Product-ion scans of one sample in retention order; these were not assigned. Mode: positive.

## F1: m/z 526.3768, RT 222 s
526.375 100
526.385 52
509.408 10
184.067 8
185.069 5

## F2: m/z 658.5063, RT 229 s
658.515 100
658.508 83
598.217 7
614.930 7
641.491 7

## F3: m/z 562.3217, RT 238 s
562.325 100
562.315 53
362.965 3
362.989 3
461.064 3
480.760 3
488.370 3
501.003 3
501.695 3
503.254 3

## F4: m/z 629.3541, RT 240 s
629.362 100
629.352 62
547.353 21
546.368 9

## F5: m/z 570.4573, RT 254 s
570.455 100
570.462 50
553.434 10
71.087 5

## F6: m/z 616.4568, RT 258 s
616.451 100
616.458 85
616.444 53
616.466 51
616.480 34
615.953 12
616.953 12
616.508 9
616.171 6
616.132 6
616.936 6
616.943 6
616.367 3
616.402 3
616.799 3
616.865 3

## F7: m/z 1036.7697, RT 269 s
1036.779 100
1036.761 91
1026.989 6
144.858 3
177.118 3
902.330 3
912.737 3
914.749 3
914.800 3
945.032 3

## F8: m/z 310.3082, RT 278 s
310.310 100
310.305 61
88.112 11
293.188 11
83.086 5
84.082 5
209.114 5
219.180 5

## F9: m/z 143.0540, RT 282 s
84.080 100
84.082 100
101.107 80
82.998 61
101.010 61
143.051 61
55.055 39
101.007 39
101.097 39
102.088 39
102.095 39

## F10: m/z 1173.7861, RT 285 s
1173.804 100
1173.784 44
1173.770 33
155.089 5
645.100 5
1067.863 5
1068.126 5
1069.678 5
1081.160 5
1082.726 5
1089.757 5
1092.058 5
1101.524 5

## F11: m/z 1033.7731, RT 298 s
1033.774 100
1033.765 74
117.113 4
843.648 4
927.755 4
929.951 4
933.730 4
940.836 4
946.044 4
950.887 4
960.422 4
972.065 4

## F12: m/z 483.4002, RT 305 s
474.861 100
483.397 76
474.870 58
474.879 41
475.369 41
199.123 25

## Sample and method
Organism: Homo sapiens
Preparation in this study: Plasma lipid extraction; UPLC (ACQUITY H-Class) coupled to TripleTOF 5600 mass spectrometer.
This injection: material: plasma
Dataset: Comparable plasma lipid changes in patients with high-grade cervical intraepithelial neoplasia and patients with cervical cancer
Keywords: Cervical cancer, Lipid metabolism
